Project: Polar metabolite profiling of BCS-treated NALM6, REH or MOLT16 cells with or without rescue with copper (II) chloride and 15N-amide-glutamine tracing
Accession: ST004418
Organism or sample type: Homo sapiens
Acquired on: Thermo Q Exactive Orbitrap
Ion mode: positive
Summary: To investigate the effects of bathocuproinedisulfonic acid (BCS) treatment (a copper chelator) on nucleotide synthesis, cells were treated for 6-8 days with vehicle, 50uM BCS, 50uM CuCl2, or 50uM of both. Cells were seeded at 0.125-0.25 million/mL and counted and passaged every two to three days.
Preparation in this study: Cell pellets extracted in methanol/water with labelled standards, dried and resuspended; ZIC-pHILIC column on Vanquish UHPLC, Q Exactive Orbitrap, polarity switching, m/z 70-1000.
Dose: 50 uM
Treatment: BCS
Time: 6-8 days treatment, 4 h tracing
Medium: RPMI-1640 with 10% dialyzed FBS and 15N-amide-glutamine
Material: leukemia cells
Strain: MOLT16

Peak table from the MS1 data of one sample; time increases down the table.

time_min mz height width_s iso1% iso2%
4.83 152.108 1.3e5 20 - -
4.83 178.118 1.3e5 25 - -
4.83 91.054 1.2e5 35 - -
4.83 769.551 1.2e5 13 - -
4.83 783.568 1.2e5 6 - -
4.83 287.123 9.0e4 13 - -
4.83 381.169 7.4e4 13 - -
4.86 111.081 4.6e5 16 - -
4.86 158.090 2.1e5 23 - -
4.86 131.049 2.0e5 25 - -
4.86 202.091 1.8e5 43 - -
4.86 232.101 1.8e5 45 - -
4.86 227.085 1.2e5 22 - -
4.86 217.140 1.1e5 25 - -
4.86 664.456 1.1e5 25 - -
4.86 138.092 9.8e4 17 - -
4.86 102.091 8.6e4 9 - -
4.86 83.059 8.2e4 19 - -
4.88 129.109 1.5e5 16 - -
4.88 199.117 1.4e5 22 - -
4.88 706.533 1.1e5 9 - -
4.88 114.073 1.0e5 20 - -
4.88 403.303 9.4e4 14 - -
4.88 353.005 9.3e4 9 - -
4.91 187.181 2.0e5 20 - -
4.91 392.090 1.6e5 48 - -
4.91 870.940 1.2e5 22 - -
4.91 294.115 9.7e4 19 - -
4.91 170.118 9.5e4 46 - -
4.93 243.060 5.8e5 87 - -
4.93 244.081 3.7e5 29 - -
4.93 187.072 2.5e5 30 - -
4.93 158.064 2.4e5 46 - -
4.93 352.017 1.5e5 9 - -
4.93 103.039 1.5e5 40 - -
4.93 190.086 1.1e5 17 - -
4.93 205.071 1.0e5 13 - -
4.93 98.078 9.6e4 10 - -
4.93 311.087 7.2e4 7 - -
4.93 146.081 7.1e4 17 - -
4.95 492.985 1.8e5 84 - -
4.95 413.943 1.8e5 17 - -
4.95 255.097 1.0e5 12 - -
4.95 272.087 9.4e4 25 - -
4.95 234.060 7.2e4 9 - -
4.98 185.056 2.0e5 30 - -
4.98 169.061 1.4e5 97 - -
4.98 291.118 8.0e4 13 - -
4.98 763.593 7.5e4 13 - -
5.00 216.086 2.3e5 25 - -
5.00 240.063 1.1e5 10 - -
5.00 350.001 1.1e5 27 - -
5.00 142.123 9.8e4 10 - -
5.00 234.133 9.2e4 16 - -
5.00 747.571 8.5e4 17 - -
5.00 122.006 8.0e4 16 - -
5.03 220.081 3.2e5 29 - -
5.03 273.119 2.4e5 23 - -
5.03 290.240 1.5e5 30 - -
5.03 506.256 9.3e4 19 - -
5.05 89.995 5.9e5 7 - -
5.05 173.038 2.8e5 19 - -
5.05 414.058 1.9e5 9 - -
5.05 150.065 1.8e5 26 - -
5.05 552.020 1.1e5 13 - -
5.05 302.988 1.0e5 17 - -
5.05 241.070 8.7e4 9 - -
5.05 150.001 8.7e4 25 - -
5.05 148.054 8.5e4 7 - -
5.05 163.075 8.3e4 12 - -
5.07 245.193 1.1e5 61 - -
5.07 461.207 9.9e4 12 - -
5.07 381.966 9.7e4 10 - -
5.07 90.330 9.0e4 71 - -
5.07 198.149 8.6e4 13 - -
5.07 428.950 7.3e4 12 - -
5.07 171.146 7.2e4 14 - -
5.10 255.043 4.8e5 13 - -
5.10 810.004 4.0e5 17 - -
5.10 414.228 1.7e5 20 - -
5.10 414.090 1.2e5 10 - -
5.10 794.600 1.1e5 6 - -
5.10 368.009 1.1e5 23 - -
5.10 760.955 9.7e4 9 - -
5.10 242.175 7.3e4 12 - -
5.12 182.045 2.6e5 29 - -
5.12 380.984 9.7e4 36 - -
5.12 199.144 9.1e4 14 - -
5.12 85.028 7.5e4 23 - -
5.12 135.055 7.1e4 9 - -
5.15 124.039 1.9e5 30 - -
5.15 160.061 1.3e5 30 - -
5.15 778.966 1.2e5 33 - -
5.15 317.096 1.2e5 29 - -
5.15 352.014 1.1e5 10 - -
5.15 174.040 9.1e4 14 - -
5.17 545.037 4.4e5 58 - -
5.17 73.076 4.0e5 20 - -
5.17 940.003 1.8e5 53 - -
5.17 413.783 1.4e5 27 - -
5.17 136.087 1.0e5 9 - -
5.17 348.063 7.8e4 12 - -
5.17 241.027 7.5e4 9 - -
5.19 378.074 1.5e5 33 - -
5.19 156.085 1.3e5 14 - -
5.19 398.009 1.2e5 16 - -
5.19 315.174 1.1e5 51 - -
5.19 251.095 1.0e5 19 - -
5.19 125.082 8.2e4 38 - -
5.22 166.050 2.1e5 33 - -
5.22 190.071 2.0e5 7 - -
5.22 98.071 1.8e5 13 - -
5.22 398.975 1.8e5 36 - -
5.22 179.093 1.2e5 12 - -
5.22 166.083 1.1e5 13 - -
5.22 215.075 1.1e5 17 - -
5.22 205.090 9.3e4 27 - -
5.24 225.087 4.7e5 27 17 -
5.24 336.091 1.8e5 19 - -
5.24 413.951 1.7e5 23 - -
5.24 413.917 1.5e5 13 - -
5.24 362.972 1.2e5 27 - -
5.27 681.478 9.3e4 9 - -
5.29 174.090 1.3e5 20 - -
5.29 132.096 1.2e5 16 - -
5.29 358.367 1.1e5 71 - -
5.31 104.071 4.3e5 12 - -
5.31 89.071 1.2e5 16 - -
5.31 395.993 1.2e5 20 - -
5.31 199.144 1.2e5 22 - -
5.34 90.055 7.4e4 13 - -
5.36 529.078 2.8e5 17 - -
5.36 132.107 2.1e5 23 - -
5.36 327.007 1.5e5 137 - -
5.36 283.078 9.4e4 62 - -
5.39 90.108 7.4e5 43 - -
5.39 417.996 4.5e5 45 - -
5.39 103.500 3.6e5 87 - -
5.39 90.219 2.3e5 72 - -
5.39 90.220 1.9e5 46 - -
5.39 132.097 1.9e5 13 - -
5.39 202.493 9.3e4 56 - -
5.41 188.056 2.8e5 33 - -
5.41 173.129 1.5e5 49 - -
5.44 450.932 1.2e5 10 - -
5.44 128.107 9.4e4 33 - -
5.44 103.751 8.5e4 39 - -
5.44 209.154 7.2e4 10 - -
5.46 149.064 4.1e5 32 - -
5.46 747.606 1.0e5 9 - -
5.46 368.009 7.4e4 39 - -
5.48 193.090 6.1e5 33 - -
5.48 211.072 4.8e5 33 - -
5.48 247.092 4.7e5 38 - -
5.48 413.959 3.9e5 55 - -
5.48 477.950 1.2e5 32 - -
5.48 202.108 7.2e4 9 - -
5.51 130.159 9.2e5 17 - -
5.51 810.035 2.9e5 30 - -
5.51 414.978 2.5e5 55 - -
5.51 758.562 9.3e4 7 - -
5.51 681.478 9.0e4 12 - -
5.53 414.042 5.0e5 27 - -
5.53 108.044 2.2e5 22 - -
5.53 414.230 1.7e5 20 - -
5.53 298.102 1.0e5 30 - -
5.56 442.036 1.2e5 14 - -
5.58 90.108 6.8e5 19 - -
5.58 133.076 1.0e5 12 - -
5.58 355.112 9.3e4 6 - -
5.58 286.110 8.8e4 14 - -
5.60 146.981 4.7e5 87 - -
5.60 380.963 3.4e5 45 - -
5.60 350.985 2.4e5 43 - -
5.60 413.788 1.1e5 9 - -
5.60 264.107 8.9e4 23 - -
5.63 286.103 4.1e5 51 - -
5.63 418.008 4.1e5 56 - -
5.63 396.978 3.4e5 42 - -
5.63 127.050 3.3e5 16 - -
5.63 163.072 2.0e5 26 - -
5.63 178.050 1.8e5 20 - -
5.63 492.985 1.4e5 43 - -
5.63 322.102 1.2e5 12 - -
5.63 266.087 1.1e5 19 - -
5.63 138.092 8.9e4 39 - -
5.65 276.070 8.0e5 86 15 -
5.65 285.107 6.2e5 30 - -
5.65 286.055 5.4e5 17 21 -
5.65 414.050 2.7e5 9 - -
5.65 527.115 1.7e5 14 - -
5.65 281.139 1.0e5 98 - -
5.68 398.975 4.0e5 14 - -
5.68 158.118 3.7e5 42 - -
5.68 869.938 2.3e5 123 - -
5.68 164.056 2.1e5 19 - -
5.68 499.120 2.0e5 10 - -
5.68 267.097 1.9e5 36 - -
5.68 403.004 1.8e5 13 - -
5.68 418.104 1.4e5 6 - -
